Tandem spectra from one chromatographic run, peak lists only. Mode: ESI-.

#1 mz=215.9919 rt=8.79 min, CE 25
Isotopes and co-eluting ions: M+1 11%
215.9915 : 100
144.0073 : 2

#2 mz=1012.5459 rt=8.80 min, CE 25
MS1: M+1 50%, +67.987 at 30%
112.9838 : 100
180.9711 : 6

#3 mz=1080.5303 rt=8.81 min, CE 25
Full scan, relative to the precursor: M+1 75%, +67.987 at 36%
112.9838 : 100
180.9719 : 10
248.9578 : 7
597.1467 : 6
830.4964 : 5
110.9223 : 5
458.8399 : 5
174.9538 : 5
139.0580 : 4

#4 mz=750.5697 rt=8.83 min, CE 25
255.2311 : 100
227.1998 : 100
303.2308 : 83
690.5128 : 81
267.2309 : 36
168.0414 : 9
689.5453 : 7
464.2726 : 6
688.5441 : 6
259.2396 : 6
452.2762 : 5

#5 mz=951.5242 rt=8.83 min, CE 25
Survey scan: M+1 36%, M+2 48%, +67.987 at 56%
112.9839 : 100
180.9716 : 8
248.9587 : 7
248.8976 : 4
110.9214 : 4

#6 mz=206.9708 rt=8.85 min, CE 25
162.9810 : 100
206.9707 : 43
118.9913 : 15

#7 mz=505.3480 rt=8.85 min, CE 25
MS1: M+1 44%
505.3487 : 100
459.3227 : 75
189.1585 : 7
146.1689 : 7

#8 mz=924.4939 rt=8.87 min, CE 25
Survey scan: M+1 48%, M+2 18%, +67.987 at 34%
856.5057 : 100
283.2626 : 31
419.2537 : 29
546.2772 : 29
152.9937 : 20
924.4977 : 19
769.4744 : 14
590.2466 : 8
327.2310 : 7
463.2253 : 5
459.2462 : 4
262.0074 : 4

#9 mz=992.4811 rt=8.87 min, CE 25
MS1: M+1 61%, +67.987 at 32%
856.5024 : 100
924.4931 : 60
546.2802 : 29
419.2538 : 26
283.2630 : 25
769.4717 : 17
152.9944 : 12
590.2457 : 8
463.2244 : 7
327.2295 : 7
205.9830 : 5
758.2678 : 4

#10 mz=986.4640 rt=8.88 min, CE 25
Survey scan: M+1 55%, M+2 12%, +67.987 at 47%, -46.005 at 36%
918.4749 : 100
112.9839 : 35
295.9830 : 17
831.4378 : 12
254.9568 : 9
608.2527 : 7
126.9030 : 7
647.1006 : 6
147.0647 : 5

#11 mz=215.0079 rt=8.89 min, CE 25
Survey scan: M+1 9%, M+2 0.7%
215.0077 : 100
215.0560 : 1
214.9589 : 1

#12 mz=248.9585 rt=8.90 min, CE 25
112.9838 : 100
180.9104 : 18

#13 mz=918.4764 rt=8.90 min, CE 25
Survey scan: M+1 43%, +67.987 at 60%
112.9838 : 100
918.4774 : 96
295.9835 : 35
254.9571 : 24
831.4392 : 18
608.2485 : 14
283.2628 : 8
475.2105 : 7
343.9662 : 7
236.9446 : 5

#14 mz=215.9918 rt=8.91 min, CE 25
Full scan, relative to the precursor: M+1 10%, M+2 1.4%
215.9915 : 100
144.0071 : 2

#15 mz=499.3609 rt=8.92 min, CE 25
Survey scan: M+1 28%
255.2308 : 100
125.0956 : 96
261.1324 : 58
187.0953 : 53
499.3640 : 50
243.1224 : 49
97.0641 : 11
159.0649 : 10
370.8041 : 8
98.0225 : 8

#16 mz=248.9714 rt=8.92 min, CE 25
248.9714 : 100
112.9838 : 39
180.9106 : 7

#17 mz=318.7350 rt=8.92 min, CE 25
318.7352 : 100
173.9854 : 1
164.0188 : 1

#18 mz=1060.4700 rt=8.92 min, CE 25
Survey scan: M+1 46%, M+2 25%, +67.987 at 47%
856.4998 : 100
924.4995 : 98
228.9196 : 25
769.4769 : 25
93.0765 : 13
139.1373 : 13
590.1194 : 13
280.1440 : 13

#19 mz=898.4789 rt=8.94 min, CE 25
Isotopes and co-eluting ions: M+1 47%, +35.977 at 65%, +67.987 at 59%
762.5038 : 100
327.2306 : 77
255.2308 : 43
283.2405 : 27
452.2762 : 17
830.4914 : 7
112.9838 : 7
327.1891 : 6
196.0353 : 6
542.1691 : 5

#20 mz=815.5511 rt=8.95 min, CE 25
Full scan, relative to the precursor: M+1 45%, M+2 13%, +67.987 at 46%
112.9840 : 100
755.5381 : 38
305.2473 : 36
280.2343 : 24
193.9457 : 20
279.2305 : 20
110.9161 : 16
334.2680 : 16
306.2511 : 16
79.0120 : 15

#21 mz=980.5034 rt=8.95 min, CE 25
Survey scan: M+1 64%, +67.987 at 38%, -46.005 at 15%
112.9838 : 100
126.9033 : 19
180.9721 : 15
504.6983 : 11
144.8871 : 11

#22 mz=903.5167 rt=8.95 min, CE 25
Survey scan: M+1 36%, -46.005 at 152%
835.5310 : 100
327.2317 : 54
307.2617 : 45
843.5635 : 18
168.0384 : 12
328.2347 : 11
553.2740 : 11
308.2657 : 11
283.2411 : 10
102.9551 : 9
260.7498 : 9
241.0093 : 9

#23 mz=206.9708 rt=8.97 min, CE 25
162.9810 : 100
206.9708 : 44
118.9912 : 13

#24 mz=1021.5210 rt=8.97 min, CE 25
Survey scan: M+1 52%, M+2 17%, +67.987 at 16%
885.5453 : 100
303.2312 : 20
283.2623 : 13
241.0098 : 10
419.2520 : 10
915.0821 : 7
581.3096 : 7
443.6650 : 6
144.8803 : 5

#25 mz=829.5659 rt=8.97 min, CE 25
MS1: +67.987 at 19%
304.2342 : 100
303.2311 : 74
769.5435 : 62
305.2372 : 60
256.2347 : 38
255.2307 : 38
768.5458 : 23
257.2379 : 16
306.2392 : 15
168.0416 : 8
481.3080 : 7
482.3115 : 7
767.5300 : 5
260.2435 : 4

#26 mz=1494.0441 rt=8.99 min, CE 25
327.2307 : 100
762.5027 : 90
255.2311 : 71
283.2406 : 37
452.2755 : 20
140.0101 : 8
831.4550 : 6
434.2661 : 6
1237.2545 : 5
161.0637 : 5
569.3597 : 5
328.2341 : 5
660.6887 : 5
218.0878 : 5

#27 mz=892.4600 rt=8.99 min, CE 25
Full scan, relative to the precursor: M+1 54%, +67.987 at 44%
892.4609 : 100
536.2274 : 49
457.1908 : 28
297.9994 : 27
608.2249 : 18
327.2304 : 17
747.3106 : 12

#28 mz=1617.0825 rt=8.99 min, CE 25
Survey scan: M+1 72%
301.5394 : 100
283.2639 : 85
885.5540 : 62
419.2563 : 54
747.4939 : 51
834.5244 : 42
152.9943 : 37
327.2297 : 34
437.2619 : 28
78.9576 : 21
762.5106 : 17
110.9307 : 17
1178.6345 : 16
144.8916 : 16

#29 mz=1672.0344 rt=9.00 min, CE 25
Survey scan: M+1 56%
885.5447 : 100
241.0097 : 29
303.2303 : 27
886.5558 : 26
283.2621 : 26
887.5544 : 20
888.5530 : 15
419.2558 : 13
581.3060 : 10
78.9574 : 9
152.9940 : 7
229.5118 : 5
284.2669 : 5
222.9994 : 4

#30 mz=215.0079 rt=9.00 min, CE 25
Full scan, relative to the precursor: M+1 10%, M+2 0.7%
215.0079 : 100
214.9591 : 1
215.0563 : 1

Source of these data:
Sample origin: Mus musculus
Instrument: Thermo Q Exactive Plus Orbitrap
Sample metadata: time: 16 weeks; method: negative mode, reversed phase C18; genotype: LBP overexpression knock-in (LBP KI/KI); treatment: normal diet; material: liver; chromatography: Reversed phase; ACQUITY UPLC CSH C18 (100 x 2.1mm,1.7um)
Data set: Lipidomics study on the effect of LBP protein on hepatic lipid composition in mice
